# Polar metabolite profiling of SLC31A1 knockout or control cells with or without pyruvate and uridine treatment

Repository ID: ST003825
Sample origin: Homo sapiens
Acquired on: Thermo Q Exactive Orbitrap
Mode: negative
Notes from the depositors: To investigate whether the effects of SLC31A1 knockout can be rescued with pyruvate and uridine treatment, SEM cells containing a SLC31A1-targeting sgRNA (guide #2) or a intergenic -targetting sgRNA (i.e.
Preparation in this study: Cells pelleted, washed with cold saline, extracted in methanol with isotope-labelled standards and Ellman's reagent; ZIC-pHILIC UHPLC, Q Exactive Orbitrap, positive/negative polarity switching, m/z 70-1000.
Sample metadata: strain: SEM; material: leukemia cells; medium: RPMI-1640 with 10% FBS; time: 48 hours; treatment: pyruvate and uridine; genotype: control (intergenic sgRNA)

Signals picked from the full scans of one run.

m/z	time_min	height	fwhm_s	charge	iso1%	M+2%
350.976	7.66	4.1e6	3	-	-	-
305.032	7.66	2.8e6	3	1	12	-
276.988	7.66	2.2e6	3	-	-	-
426.937	7.66	2.2e6	3	-	-	-
363.038	7.66	2.1e6	12	1	11	-
122.991	7.66	2.1e6	6	-	-	-
103.004	7.69	1.2e7	8	-	-	-
131.035	7.69	3.4e6	8	1	5	-
173.009	7.74	7.5e6	33	1	8	-
88.004	7.74	3.4e6	21	1	2	-
335.043	7.81	3.7e7	10	1	12	2
334.047	7.81	9.1e6	10	-	-	-
367.070	7.83	2.4e6	6	1	13	-
103.004	7.86	7.0e7	4	1	4	-
163.025	7.89	2.6e8	13	1	6	1
195.051	7.89	1.1e7	15	1	6	-
327.057	7.89	9.2e6	10	1	13	3
337.059	7.91	5.0e6	9	1	11	-
307.048	7.91	2.0e7	10	1	9	2
306.052	7.91	4.8e6	10	-	-	-
165.040	7.96	9.6e7	12	1	6	1
299.062	7.96	2.2e6	7	-	-	-
177.040	7.96	2.0e6	15	-	-	-
339.075	7.96	1.9e6	10	-	-	-
309.064	7.98	8.0e6	8	1	11	-
308.067	7.98	2.1e6	8	-	-	-
135.030	7.99	6.6e8	10	1	5	1
279.053	7.99	4.8e7	7	1	9	1
278.057	7.99	1.3e7	6	-	-	-
75.009	7.99	6.7e6	10	-	-	-
89.024	7.99	3.0e6	22	-	-	-
117.019	7.99	3.0e6	12	-	-	-
271.067	7.99	2.4e6	6	-	-	-
320.998	8.01	2.6e6	10	1	7	6
309.047	8.03	1.0e7	10	-	-	-
281.051	8.03	1.0e7	10	1	11	2
245.043	8.03	2.9e6	9	1	14	-
226.997	8.03	2.6e6	21	1	7	-
208.986	8.03	1.8e6	36	-	-	-
142.999	8.06	4.8e6	15	-	-	-
145.014	8.08	8.5e8	6	-	-	-
129.019	8.08	1.4e7	7	1	6	-
180.991	8.08	8.4e6	12	-	-	-
87.009	8.08	7.0e6	7	-	-	-
337.042	8.10	6.4e6	9	1	15	-
191.020	8.11	1.8e7	15	1	7	-
291.036	8.11	1.0e7	10	1	11	-
182.988	8.11	2.9e6	10	-	-	-
383.047	8.11	1.8e6	6	1	11	-
146.018	8.13	5.1e7	13	1	19	1
115.004	8.13	2.2e7	13	1	4	-
136.033	8.13	8.5e6	10	-	-	-
145.008	8.13	5.4e6	6	-	-	-
71.014	8.13	4.8e6	4	-	-	-
145.060	8.13	2.9e6	9	-	-	-
179.056	8.13	2.1e6	15	-	-	-
145.023	8.13	1.7e6	7	-	-	-
190.036	8.16	1.9e7	19	-	-	-
145.021	8.16	5.0e6	9	-	-	-
99.009	8.16	3.2e6	13	-	-	-
88.040	8.16	2.3e6	21	-	-	-
289.037	8.16	1.9e6	15	-	-	-
145.025	8.16	1.8e6	7	-	-	-
144.007	8.16	1.7e6	21	-	-	-
96.970	8.18	6.8e6	37	-	-	-
363.038	8.18	2.6e6	14	-	-	-
98.967	8.18	2.5e6	34	-	-	-
161.009	8.18	2.2e6	36	-	-	-
145.061	8.21	2.2e6	13	-	-	-
174.041	8.23	2.3e6	25	-	-	-
231.051	8.31	3.9e6	11	1	11	1
94.981	8.31	3.4e6	13	-	-	-
169.014	8.33	2.9e6	17	1	9	-
99.009	8.38	1.7e6	6	-	-	-
309.064	8.46	4.7e6	11	1	11	-
147.030	8.46	3.0e6	25	-	-	-
337.059	8.46	2.2e6	10	1	10	-
391.089	8.46	2.1e6	15	1	16	4
195.051	8.48	2.4e6	12	-	-	-
339.075	8.51	2.6e7	12	1	10	2
338.078	8.51	6.3e6	12	-	-	-
311.062	8.51	3.5e6	10	1	12	2
165.040	8.53	1.9e8	13	1	6	1
335.062	8.56	3.7e6	14	-	-	-
130.051	8.56	2.3e6	7	-	-	-
94.981	8.58	3.8e6	6	-	-	-
265.057	8.63	3.0e6	18	-	-	-
245.030	8.66	3.1e6	18	-	-	-
365.054	8.66	2.1e6	18	1	15	-
119.035	8.66	1.8e6	16	-	-	-
101.024	8.68	2.8e6	25	1	4	-
349.059	8.71	3.9e6	6	1	10	-
341.073	8.71	2.0e6	10	-	-	-
94.981	8.73	4.9e6	31	-	-	-
124.007	8.78	1.2e7	12	-	-	-
174.017	8.78	4.1e6	25	-	-	-
300.040	8.78	3.6e6	10	-	-	-
339.057	8.78	2.4e6	50	-	-	-
71.014	8.78	2.0e6	4	-	-	-
174.959	8.81	2.6e6	7	-	-	-
175.086	8.83	6.8e6	19	-	-	-
135.030	8.83	6.3e6	36	-	-	-
175.014	8.83	6.0e6	15	-	-	-
175.010	8.83	2.7e6	12	-	-	-
351.057	8.86	6.2e7	18	-	-	-
87.009	8.86	1.7e7	25	1	2	-
99.009	8.86	3.5e6	37	-	-	-
353.062	8.86	2.0e6	16	1	5	1
175.025	8.88	2.5e9	22	1	7	1
115.004	8.88	5.5e7	22	-	-	-
522.088	8.88	5.2e6	10	1	15	7
71.014	8.88	2.6e6	6	-	-	-
346.056	8.90	5.4e6	12	1	11	-
113.024	8.91	4.6e6	27	-	-	-
352.061	8.93	8.1e6	18	-	-	-
174.964	8.93	6.9e6	19	-	-	-
116.007	8.93	2.7e6	21	-	-	-
175.017	8.95	1.6e7	12	-	-	-
359.043	8.95	1.4e7	22	1	12	3
409.099	8.95	4.3e6	37	-	-	-
373.039	8.95	3.9e6	26	1	20	-
331.072	8.95	3.5e6	65	-	-	-
358.047	8.95	3.2e6	22	-	-	-
127.004	8.98	8.4e6	28	-	-	-
71.014	8.98	2.8e6	6	-	-	-
145.062	9.00	4.7e6	12	-	-	-
174.960	9.00	2.7e6	4	-	-	-
112.988	9.00	2.6e6	30	-	-	-
85.029	9.00	2.4e6	31	-	-	-
86.001	9.00	1.7e6	9	-	-	-
111.009	9.05	4.1e6	47	1	11	-
175.089	9.05	4.1e6	7	-	-	-
391.089	9.08	2.1e6	24	1	19	11
195.051	9.08	1.9e6	13	-	-	-
131.046	9.10	1.8e6	13	-	-	-
175.018	9.13	5.0e6	18	-	-	-
406.009	9.13	2.0e6	10	1	13	3
277.057	9.15	8.7e6	36	-	-	-
367.052	9.20	9.3e6	37	-	-	-
247.046	9.20	2.1e6	23	-	-	-
94.981	9.25	4.7e6	6	-	-	-
385.063	9.25	3.5e6	31	1	17	-
323.062	9.25	2.3e6	34	-	-	-
175.087	9.25	1.9e6	6	-	-	-
277.944	9.27	4.2e6	10	1	8	10
375.038	9.28	1.8e6	25	-	-	-
321.047	9.30	1.7e6	21	1	15	-
175.085	9.30	1.7e6	6	-	-	-
305.052	9.33	2.3e6	27	-	-	-
335.062	9.37	2.0e6	15	1	15	-
146.046	9.40	5.3e7	13	1	5	1
128.035	9.40	8.1e6	16	1	5	-
94.981	9.42	5.0e6	7	-	-	-
135.030	9.45	4.4e6	33	-	-	-
435.079	9.47	8.4e6	14	1	17	3
174.041	9.47	5.4e6	10	-	-	-
75.009	9.50	7.6e6	6	-	-	-
244.059	9.54	2.5e6	12	-	-	-
182.059	9.55	4.7e6	13	1	6	-
99.009	9.55	1.8e6	10	-	-	-
75.009	9.57	1.3e7	4	1	2	1
503.055	9.60	1.7e7	13	1	19	10
304.061	9.60	9.1e6	12	1	10	5
94.981	9.60	4.8e6	12	-	-	-
506.058	9.60	1.9e6	12	-	-	-
89.024	9.60	1.8e6	13	-	-	-
123.999	9.65	1.7e6	40	-	-	-
75.009	9.67	9.0e6	9	-	-	-
87.009	9.70	9.7e6	9	-	-	-
94.981	9.70	5.2e6	4	-	-	-
89.024	9.77	2.0e6	24	-	-	-
191.020	9.82	4.5e7	22	1	7	1
401.058	9.82	7.1e6	16	1	14	3
409.044	9.82	6.8e6	13	1	14	4
165.041	9.82	4.7e6	24	1	6	-
391.033	9.82	2.6e6	13	1	16	-
408.048	9.82	1.7e6	13	-	-	-
339.057	9.82	1.7e6	15	1	13	4
147.030	9.84	4.7e7	21	1	6	1
129.019	9.84	3.5e7	22	1	6	1
426.023	9.84	1.6e7	15	1	11	3
87.009	9.84	1.5e7	15	1	4	1
209.030	9.84	1.5e7	19	1	8	2
419.068	9.84	6.0e6	15	1	14	3
94.981	9.84	5.2e6	12	-	-	-
99.009	9.84	4.7e6	22	-	-	-
383.047	9.84	4.2e6	16	1	15	-
85.029	9.84	2.9e6	15	-	-	-
164.057	9.87	4.0e6	22	-	-	-
117.019	9.87	3.1e6	12	1	4	-
323.029	9.87	2.4e6	10	1	10	-
111.009	9.89	9.4e6	30	-	-	-
427.054	9.89	5.3e6	13	1	13	4
105.019	9.89	2.0e6	6	-	-	-
83.014	9.89	1.7e6	19	-	-	-
123.999	9.89	1.7e6	7	-	-	-
606.075	9.91	8.1e6	12	1	20	5
75.009	9.99	1.5e7	7	-	-	-
425.039	9.99	4.2e6	10	1	11	-
407.028	9.99	3.3e6	10	-	-	-
341.073	9.99	2.8e6	27	-	-	-
117.019	9.99	1.7e6	20	-	-	-
101.024	10.02	4.8e6	28	1	4	-
423.023	10.06	7.5e6	10	-	-	-
422.027	10.06	1.8e6	11	-	-	-
163.025	10.07	2.4e7	15	1	5	1
207.015	10.07	2.4e7	15	1	7	2
135.030	10.07	3.2e6	9	-	-	-
415.037	10.09	5.2e6	12	1	14	-
123.999	10.09	2.0e6	11	-	-	-
75.009	10.12	1.6e7	9	1	2	-
105.019	10.19	1.0e7	17	-	-	-
94.981	10.19	4.8e6	12	-	-	-
123.999	10.24	1.8e6	6	-	-	-
128.035	10.27	2.0e6	9	1	6	-
105.019	10.29	1.6e7	11	1	3	1
99.009	10.29	2.1e6	17	-	-	-
170.994	10.32	2.4e6	12	1	8	-
177.004	10.32	2.0e6	18	-	-	-
111.009	10.35	3.0e6	8	-	-	-
96.970	10.37	4.5e6	18	-	-	-
115.004	10.40	2.9e6	9	1	4	-
133.014	10.42	2.7e7	12	1	5	1
94.981	10.42	4.6e6	11	-	-	-
123.999	10.42	2.2e6	15	-	-	-
321.047	10.47	1.9e6	11	-	-	-
179.056	10.50	1.3e7	14	1	6	1
94.981	10.50	4.5e6	6	-	-	-
393.012	10.50	3.9e6	8	1	13	3
423.023	10.60	5.5e7	23	1	14	4
422.027	10.60	1.3e7	23	-	-	-
135.024	10.60	1.8e6	11	-	-	-
415.037	10.62	1.9e6	21	1	16	-
135.030	10.62	2.1e8	21	1	0	1
207.015	10.62	4.5e7	20	1	7	2
136.033	10.62	1.0e7	20	-	-	-
111.009	10.67	1.8e6	35	-	-	-
379.033	10.73	3.2e6	24	1	14	-
133.014	10.75	1.9e6	17	-	-	-
565.049	10.77	4.1e6	12	1	20	5
363.038	10.78	2.5e6	22	1	14	-
402.996	10.83	1.2e7	13	1	10	-
94.981	11.00	4.6e6	6	-	-	-
335.007	11.08	5.1e6	12	1	9	3
341.073	11.08	2.2e6	12	1	13	3
118.999	11.11	1.8e7	14	1	3	1
402.011	11.20	3.2e6	15	-	-	-
94.981	11.21	4.4e6	12	-	-	-
335.043	11.23	8.8e6	14	1	11	3
334.047	11.23	2.4e6	14	-	-	-
267.036	11.29	4.5e6	12	1	10	2
88.988	11.29	2.8e6	9	-	-	-
425.038	11.34	2.2e6	12	1	15	-
427.054	11.36	2.4e6	11	1	14	3
165.041	11.39	2.9e7	17	1	6	1
209.030	11.41	1.5e7	17	1	6	2
307.012	11.41	5.4e6	11	1	11	3
88.988	11.44	7.1e7	12	1	2	1
220.940	11.44	5.3e6	11	1	3	4
148.955	11.44	2.1e6	12	-	-	-
106.996	11.59	1.9e6	25	-	-	-
88.988	11.72	1.9e7	12	-	-	-
94.981	11.72	4.1e6	20	-	-	-
154.014	11.72	3.4e6	14	1	7	-
213.982	11.72	2.8e6	14	-	-	-
442.017	11.80	2.3e6	14	1	12	3
197.987	11.87	2.3e8	18	1	7	5
152.989	11.87	5.2e6	15	1	15	12
122.991	11.87	2.0e6	14	1	10	25
108.004	11.87	1.9e6	17	1	10	6
153.997	11.90	1.1e8	18	1	7	5
191.020	11.90	1.5e7	18	1	6	-
123.999	11.90	1.4e7	18	1	7	5
106.996	11.90	8.1e6	17	1	8	-
111.009	11.90	2.0e6	41	1	7	-
363.038	12.00	2.2e6	18	-	-	-
94.981	12.08	4.8e6	25	-	-	-
135.030	12.08	1.9e6	12	-	-	-
381.049	12.12	7.0e6	15	1	12	3
380.052	12.12	1.8e6	14	-	-	-
337.042	12.13	2.5e6	12	1	13	-
173.009	12.15	1.7e6	15	1	6	-
319.031	12.18	1.8e6	13	1	14	-
135.030	12.23	2.1e6	223	-	-	-
198.004	12.33	2.3e6	76	-	-	-
116.983	12.46	4.9e6	22	1	3	1
337.042	12.53	4.3e6	14	1	12	-
347.026	12.69	9.5e6	17	1	14	3
189.004	12.74	4.3e6	14	1	7	-
337.042	12.97	3.8e6	17	1	12	-
127.004	13.08	4.9e6	22	1	6	1
320.063	13.33	5.7e6	12	1	13	2
302.052	13.33	3.0e6	12	1	11	2
347.026	13.70	3.5e6	17	1	13	-
94.981	13.93	3.8e6	28	-	-	-
173.105	14.13	2.3e6	25	1	7	-
94.981	14.24	3.6e6	23	-	-	-
410.961	14.65	1.0e7	17	1	16	9
94.981	14.73	3.6e6	6	-	-	-
94.981	14.83	3.5e6	11	-	-	-
94.981	15.01	3.6e6	6	-	-	-
94.981	15.09	3.6e6	8	-	-	-
94.981	15.94	3.3e6	9	-	-	-
94.981	16.31	3.3e6	8	-	-	-
94.981	16.69	3.4e6	8	-	-	-
94.981	16.87	3.4e6	8	-	-	-
94.981	17.29	3.2e6	8	-	-	-
94.981	17.68	4.1e6	18	-	-	-
80.012	17.70	2.0e6	9	-	-	-
94.981	17.77	4.2e6	6	-	-	-
228.932	17.85	7.2e7	28	1	2	-
204.971	17.85	4.1e6	29	-	-	-
270.942	17.85	3.1e6	28	-	-	-
310.935	17.85	2.7e6	25	-	-	-
293.920	17.85	1.7e6	27	1	26	-
226.018	17.85	1.7e6	81	-	-	-
416.900	17.85	1.7e6	23	1	9	-
122.968	17.87	3.3e7	35	-	-	-
145.984	17.87	3.1e6	23	-	-	-
203.987	17.87	2.0e6	31	-	-	-
400.868	17.90	4.9e7	24	1	5	-
294.904	17.90	4.0e7	26	1	3	2
188.939	17.90	3.1e7	31	-	-	-
347.886	17.90	1.9e7	21	1	4	-
367.883	17.90	1.6e7	22	1	6	-
506.832	17.90	1.3e7	24	-	-	-
612.800	17.90	1.3e7	21	-	-	-
824.729	17.90	7.8e6	21	1	12	5
94.981	17.90	4.4e6	7	-	-	-
930.694	17.90	3.8e6	21	1	13	6
685.779	17.90	3.0e6	19	-	-	-
632.796	17.90	3.0e6	19	-	-	-
738.760	17.90	3.0e6	18	1	8	-
791.744	17.90	2.1e6	19	-	-	-
314.900	17.90	2.0e6	19	1	7	-
166.957	17.92	1.3e7	35	1	3	-
100.986	17.92	1.0e7	40	-	-	-
718.764	17.92	5.7e6	21	1	9	-
80.012	17.92	2.9e6	16	-	-	-
335.900	17.92	1.7e6	26	-	-	-
376.907	17.94	2.2e6	25	-	-	-
334.896	17.97	4.6e7	26	-	-	-
268.924	17.97	2.2e7	28	-	-	-
440.861	17.97	2.1e7	24	1	5	-
546.824	17.97	8.1e6	22	1	8	-
665.781	17.97	3.6e6	19	-	-	-
559.816	17.97	3.1e6	19	-	-	-
269.958	17.97	3.0e6	28	-	-	-
202.953	17.97	2.3e6	29	-	-	-
652.791	17.97	1.9e6	22	-	-	-
309.951	17.97	1.9e6	26	-	-	-
162.960	17.99	8.4e7	31	-	-	-
771.748	17.99	2.4e6	21	-	-	-
80.012	18.04	2.6e6	7	-	-	-
416.842	18.26	3.3e6	12	1	5	5
456.835	18.26	1.8e6	12	1	4	-
244.906	18.31	7.6e6	17	1	2	7
310.878	18.31	5.0e6	15	-	-	-
350.871	18.31	3.6e6	13	-	-	-
204.913	18.36	8.0e6	24	1	3	8
178.934	18.36	4.8e6	24	1	1	7
138.942	18.39	4.0e6	27	1	1	7
326.852	18.39	2.2e6	21	1	4	-
182.931	18.41	2.3e6	27	1	3	7
260.880	18.44	2.9e6	20	-	-	-
220.887	18.46	4.3e6	21	1	2	14
116.960	18.49	3.4e6	29	-	-	-
94.981	19.05	2.9e6	8	-	-	-
94.981	19.21	2.8e6	11	-	-	-
94.981	19.45	2.8e6	5	-	-	-
94.981	19.52	2.8e6	6	-	-	-
